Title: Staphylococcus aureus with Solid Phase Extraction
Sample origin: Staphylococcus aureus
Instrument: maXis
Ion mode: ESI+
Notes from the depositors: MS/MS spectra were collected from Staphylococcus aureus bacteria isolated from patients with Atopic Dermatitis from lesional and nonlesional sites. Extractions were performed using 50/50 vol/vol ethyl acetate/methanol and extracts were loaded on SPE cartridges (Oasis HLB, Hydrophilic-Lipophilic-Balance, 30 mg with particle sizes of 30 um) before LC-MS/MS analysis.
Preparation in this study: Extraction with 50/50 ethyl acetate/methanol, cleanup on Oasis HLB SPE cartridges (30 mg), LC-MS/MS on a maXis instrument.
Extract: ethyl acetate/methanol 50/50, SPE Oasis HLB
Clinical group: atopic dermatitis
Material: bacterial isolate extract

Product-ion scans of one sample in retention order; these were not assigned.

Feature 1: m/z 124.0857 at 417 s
123.080, 14; 123.965, 10; 124.084, 100; 124.219, 4; 124.415, 3

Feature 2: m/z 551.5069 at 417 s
115.964, 7; 123.117, 8; 139.143, 8; 223.968, 5; 235.226, 4; 254.249, 4; 351.169, 5; 415.273, 5;
454.990, 9; 485.048, 5; 509.283, 14; 545.960, 4; 548.361, 5; 551.501, 100

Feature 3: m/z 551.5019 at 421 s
77.019, 13; 95.082, 11; 253.102, 10; 336.950, 6; 342.056, 4; 346.944, 12; 356.873, 7; 489.877, 7;
492.972, 5; 509.263, 14; 545.955, 3; 549.287, 17; 549.342, 7; 551.503, 100

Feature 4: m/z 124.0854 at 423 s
115.960, 2; 124.087, 100

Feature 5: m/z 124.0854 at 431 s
116.977, 9; 124.086, 100

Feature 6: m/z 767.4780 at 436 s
109.083, 15; 198.972, 41; 205.011, 11; 216.984, 23; 287.190, 8; 327.308, 11; 423.177, 7; 463.101, 8;
476.234, 6; 479.214, 8; 594.557, 9; 698.996, 6; 746.943, 7; 767.481, 100

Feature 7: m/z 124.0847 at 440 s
97.853, 15; 124.087, 100

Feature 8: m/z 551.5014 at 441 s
80.947, 9; 95.082, 16; 97.098, 11; 109.102, 9; 178.133, 4; 245.928, 5; 279.115, 10; 286.968, 7;
382.919, 11; 507.174, 11; 509.402, 7; 547.681, 2; 548.628, 11; 551.501, 100

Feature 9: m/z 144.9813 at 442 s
121.963, 100; 144.983, 53

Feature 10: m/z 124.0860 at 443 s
102.956, 5; 124.086, 100

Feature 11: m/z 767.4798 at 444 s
198.946, 6; 198.974, 35; 247.040, 6; 289.093, 5; 385.986, 6; 409.213, 6; 423.181, 14; 451.203, 6;
475.243, 12; 593.550, 12; 671.350, 3; 695.342, 9; 767.479, 100

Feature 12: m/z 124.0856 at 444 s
123.098, 12; 123.990, 15; 124.086, 100

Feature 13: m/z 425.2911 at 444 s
195.106, 77; 213.059, 100; 297.875, 85; 311.292, 69; 334.290, 77; 389.293, 98; 407.309, 58

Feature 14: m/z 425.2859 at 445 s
230.244, 2; 267.170, 3; 291.148, 4; 367.282, 2; 425.286, 100

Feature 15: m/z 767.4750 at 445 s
176.961, 15; 198.972, 62; 216.991, 13; 315.221, 17; 328.297, 6; 368.282, 9; 423.175, 7; 475.243, 15;
503.266, 5; 521.087, 7; 593.564, 20; 765.484, 7; 767.486, 100

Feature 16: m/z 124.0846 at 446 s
123.092, 13; 124.034, 5; 124.062, 13; 124.084, 100

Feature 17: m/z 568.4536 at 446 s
123.119, 21; 187.139, 10; 203.133, 9; 282.281, 14; 291.210, 7; 311.295, 29; 312.291, 14; 328.327, 12;
368.353, 100; 369.356, 20; 394.363, 21; 474.926, 8; 565.229, 8; 566.518, 7

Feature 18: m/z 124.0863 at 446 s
115.957, 12; 124.087, 100

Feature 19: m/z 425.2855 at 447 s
92.897, 9; 191.025, 9; 220.152, 4; 226.944, 7; 228.929, 10; 385.171, 10; 425.284, 100

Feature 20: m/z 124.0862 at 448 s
107.890, 2; 124.085, 100

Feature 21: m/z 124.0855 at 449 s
81.986, 7; 124.085, 100

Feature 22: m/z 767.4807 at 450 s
140.061, 5; 198.972, 29; 216.829, 5; 216.985, 7; 287.201, 5; 329.292, 4; 378.088, 4; 476.789, 5;
559.196, 4; 593.535, 4; 595.557, 6; 694.410, 4; 749.479, 7; 767.481, 100

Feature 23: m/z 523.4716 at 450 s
95.089, 28; 109.104, 14; 136.983, 19; 198.862, 15; 207.211, 18; 393.129, 15; 523.475, 100

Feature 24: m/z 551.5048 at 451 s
95.080, 5; 109.100, 12; 111.118, 5; 123.117, 6; 125.129, 10; 198.850, 3; 311.144, 5; 393.313, 3;
433.164, 3; 434.004, 3; 490.985, 3; 509.971, 4; 510.265, 3; 551.500, 100

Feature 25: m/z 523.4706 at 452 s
272.970, 62; 337.183, 100; 481.307, 49

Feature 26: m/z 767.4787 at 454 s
176.990, 8; 198.972, 37; 257.021, 6; 269.137, 7; 350.264, 7; 451.204, 6; 475.224, 10; 503.254, 4;
504.266, 6; 594.559, 6; 595.568, 5; 613.461, 5; 749.473, 10; 767.482, 100

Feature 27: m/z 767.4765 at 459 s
180.965, 7; 198.970, 41; 315.212, 6; 316.237, 10; 317.239, 9; 424.203, 7; 451.225, 10; 480.989, 5;
504.272, 5; 535.982, 5; 593.545, 7; 594.579, 7; 721.046, 5; 767.483, 100

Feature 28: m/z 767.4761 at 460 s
176.988, 6; 198.946, 6; 198.973, 35; 216.986, 5; 299.244, 6; 315.234, 6; 419.326, 5; 423.182, 4;
451.226, 5; 501.271, 5; 503.298, 4; 593.542, 7; 765.458, 5; 767.479, 100

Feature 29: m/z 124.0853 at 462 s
107.037, 8; 124.084, 100

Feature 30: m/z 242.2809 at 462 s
241.102, 10; 242.065, 11; 242.206, 14; 242.242, 7; 242.287, 100

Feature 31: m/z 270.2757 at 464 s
142.156, 8; 181.076, 4; 191.140, 2; 195.086, 5; 270.274, 100

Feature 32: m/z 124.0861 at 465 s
83.056, 12; 124.087, 100

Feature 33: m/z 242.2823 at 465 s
242.143, 17; 242.285, 100

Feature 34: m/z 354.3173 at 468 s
104.064, 34; 123.122, 17; 216.914, 13; 281.184, 14; 313.289, 23; 314.283, 13; 331.303, 100; 332.308, 33;
333.297, 15; 335.325, 8; 349.308, 17; 350.304, 10; 354.318, 58

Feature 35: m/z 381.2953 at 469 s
109.099, 8; 123.038, 6; 125.088, 4; 193.141, 6; 223.069, 7; 245.029, 5; 335.957, 6; 359.191, 7;
364.149, 2; 379.156, 5; 381.291, 100

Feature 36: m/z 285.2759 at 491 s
89.059, 17; 95.085, 12; 117.090, 17; 135.117, 13; 139.105, 12; 153.163, 15; 185.149, 7; 210.194, 18;
244.131, 9; 247.243, 9; 285.274, 100

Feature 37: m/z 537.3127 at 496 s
115.958, 4; 216.070, 6; 282.043, 7; 282.292, 11; 450.313, 3; 494.527, 6; 535.321, 12; 535.554, 5;
537.307, 100

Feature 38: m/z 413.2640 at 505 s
109.099, 23; 171.004, 12; 232.936, 18; 283.121, 5; 369.188, 12; 411.302, 16; 413.262, 100

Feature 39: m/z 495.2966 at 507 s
162.904, 5; 242.242, 11; 242.847, 7; 242.867, 3; 450.090, 6; 495.292, 100

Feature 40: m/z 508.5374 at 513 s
89.059, 80; 239.152, 64; 256.268, 100; 283.116, 43; 284.299, 48; 291.083, 37; 291.207, 93; 299.293, 70;
342.761, 31; 367.972, 39; 419.306, 52; 461.779, 44; 506.347, 46; 506.546, 57

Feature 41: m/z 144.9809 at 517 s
103.955, 19; 121.965, 100; 122.818, 4; 144.980, 67

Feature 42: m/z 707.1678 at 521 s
226.022, 50; 233.169, 100; 263.196, 32; 299.094, 32; 355.062, 49; 356.062, 37; 359.036, 26; 360.027, 39;
371.176, 30; 372.116, 35; 420.218, 34; 465.342, 30; 523.467, 33; 695.424, 39

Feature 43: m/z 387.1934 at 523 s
253.149, 16; 367.406, 17; 385.222, 5; 385.253, 12; 387.199, 100

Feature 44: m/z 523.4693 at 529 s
95.085, 6; 125.117, 11; 169.155, 6; 207.205, 9; 293.191, 10; 296.043, 11; 405.172, 7; 474.149, 9;
485.239, 9; 505.435, 5; 520.504, 6; 521.413, 8; 523.469, 100

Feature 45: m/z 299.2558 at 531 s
137.131, 6; 299.259, 100

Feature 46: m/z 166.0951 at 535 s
124.086, 17; 166.096, 100

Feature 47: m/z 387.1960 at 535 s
122.055, 15; 283.156, 16; 341.188, 8; 342.765, 12; 385.216, 12; 385.254, 17; 387.195, 100

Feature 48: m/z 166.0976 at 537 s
124.085, 16; 166.095, 100

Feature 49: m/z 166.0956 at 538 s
123.077, 14; 124.087, 38; 166.095, 100

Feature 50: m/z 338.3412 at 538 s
125.095, 100; 170.154, 69; 198.200, 86; 222.224, 38; 269.269, 23; 321.314, 38; 322.317, 86; 336.327, 34

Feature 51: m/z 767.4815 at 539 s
175.131, 8; 198.975, 53; 291.209, 8; 315.226, 8; 355.332, 7; 423.198, 8; 475.242, 6; 483.287, 10;
498.208, 7; 579.535, 16; 579.569, 10; 593.553, 9; 765.496, 6; 767.481, 100

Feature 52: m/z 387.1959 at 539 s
107.966, 21; 190.902, 14; 218.859, 6; 230.973, 24; 267.062, 21; 268.954, 28; 275.170, 28; 283.135, 35;
299.078, 21; 341.194, 25; 345.947, 5; 385.187, 21; 385.226, 8; 387.190, 100

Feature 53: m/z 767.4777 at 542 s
87.046, 12; 131.034, 9; 198.973, 55; 299.251, 12; 309.223, 11; 423.190, 9; 451.189, 9; 451.216, 11;
475.250, 8; 503.282, 10; 579.538, 9; 613.466, 9; 764.520, 8; 767.485, 100

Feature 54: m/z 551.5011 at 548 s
95.089, 7; 97.097, 3; 109.107, 3; 112.122, 3; 151.074, 3; 151.148, 3; 239.150, 2; 313.272, 3;
384.760, 2; 504.731, 2; 534.514, 2; 544.779, 3; 545.974, 3; 551.502, 100

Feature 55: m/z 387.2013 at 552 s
179.064, 3; 241.091, 9; 315.049, 11; 384.260, 9; 385.205, 14; 385.258, 33; 385.307, 9; 387.199, 100

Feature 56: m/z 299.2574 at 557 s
83.087, 7; 97.106, 11; 125.132, 7; 185.148, 10; 253.140, 12; 299.253, 100

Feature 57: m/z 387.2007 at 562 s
164.076, 17; 184.081, 27; 312.174, 26; 385.229, 26; 385.259, 46; 387.197, 100

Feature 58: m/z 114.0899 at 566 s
113.066, 19; 114.088, 100

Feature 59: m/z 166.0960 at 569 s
109.101, 8; 124.087, 20; 166.093, 100

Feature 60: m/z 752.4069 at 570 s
315.056, 9; 387.210, 7; 472.155, 7; 473.144, 6; 579.536, 17; 693.319, 8; 693.357, 19; 695.306, 9;
709.283, 5; 709.382, 100; 710.385, 50; 711.376, 53; 712.386, 22; 750.396, 6

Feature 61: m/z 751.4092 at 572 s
196.006, 5; 331.142, 6; 522.214, 5; 579.540, 6; 580.530, 8; 693.343, 9; 694.356, 5; 709.279, 9;
709.377, 100; 710.307, 6; 710.381, 57; 711.380, 54; 712.382, 12; 713.412, 6

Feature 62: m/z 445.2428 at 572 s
124.041, 15; 166.096, 21; 266.136, 15; 300.157, 4; 307.298, 8; 341.192, 15; 443.303, 11; 445.241, 100

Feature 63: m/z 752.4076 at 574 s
387.202, 5; 579.449, 5; 579.529, 10; 654.310, 7; 693.347, 17; 695.357, 14; 696.361, 6; 709.379, 100;
710.314, 6; 710.381, 58; 711.383, 50; 712.379, 50; 713.386, 8; 750.392, 6

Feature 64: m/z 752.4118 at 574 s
471.152, 12; 487.188, 9; 579.537, 12; 693.327, 7; 693.355, 10; 694.358, 14; 695.337, 13; 696.367, 7;
709.374, 100; 710.385, 52; 711.379, 62; 712.378, 37; 713.377, 7; 750.398, 9

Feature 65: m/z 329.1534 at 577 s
190.914, 16; 193.072, 13; 197.117, 16; 210.106, 10; 270.241, 9; 283.157, 16; 327.126, 8; 327.340, 11;
329.156, 100

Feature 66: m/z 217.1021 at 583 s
117.958, 12; 158.992, 4; 174.962, 10; 175.101, 18; 176.088, 33; 217.105, 100

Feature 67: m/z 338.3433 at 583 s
112.085, 20; 164.159, 39; 177.169, 19; 234.084, 8; 282.286, 19; 296.165, 23; 320.043, 5; 321.301, 17;
336.135, 28; 338.345, 100

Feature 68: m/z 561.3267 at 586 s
183.115, 19; 223.883, 11; 299.306, 16; 310.299, 11; 357.109, 12; 392.212, 13; 400.241, 20; 435.284, 15;
483.227, 12; 518.981, 17; 559.342, 13; 559.380, 32; 559.512, 39; 561.334, 100

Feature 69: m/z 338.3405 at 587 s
124.121, 20; 135.121, 12; 195.173, 4; 220.072, 13; 243.180, 9; 256.260, 18; 321.316, 13; 322.327, 11;
338.342, 100

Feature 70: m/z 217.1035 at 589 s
100.065, 10; 136.054, 13; 217.102, 100

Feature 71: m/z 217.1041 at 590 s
174.959, 12; 182.892, 11; 217.105, 100

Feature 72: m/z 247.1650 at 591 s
80.952, 9; 124.085, 85; 125.090, 29; 136.061, 6; 148.090, 13; 189.106, 14; 206.148, 10; 247.162, 100

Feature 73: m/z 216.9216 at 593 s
80.947, 86; 90.976, 98; 148.930, 22; 175.121, 54; 215.116, 100; 216.918, 78

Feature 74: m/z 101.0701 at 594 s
90.281, 1; 101.070, 100

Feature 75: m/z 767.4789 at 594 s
198.933, 7; 198.973, 86; 216.980, 9; 218.917, 6; 226.950, 39; 362.922, 23; 423.207, 6; 430.912, 11;
475.247, 8; 479.230, 5; 498.902, 12; 566.885, 9; 765.468, 7; 767.479, 100

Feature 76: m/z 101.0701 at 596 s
100.114, 9; 101.070, 100

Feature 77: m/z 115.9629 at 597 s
91.963, 5; 92.929, 6; 93.958, 3; 115.963, 100

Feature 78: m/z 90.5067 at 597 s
87.003, 100; 88.007, 80; 88.327, 26

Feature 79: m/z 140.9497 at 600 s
82.024, 9; 83.929, 9; 90.018, 6; 90.946, 8; 97.968, 7; 110.952, 10; 112.945, 7; 113.967, 7;
116.974, 8; 117.933, 12; 117.958, 6; 130.976, 9; 131.957, 6; 140.949, 100
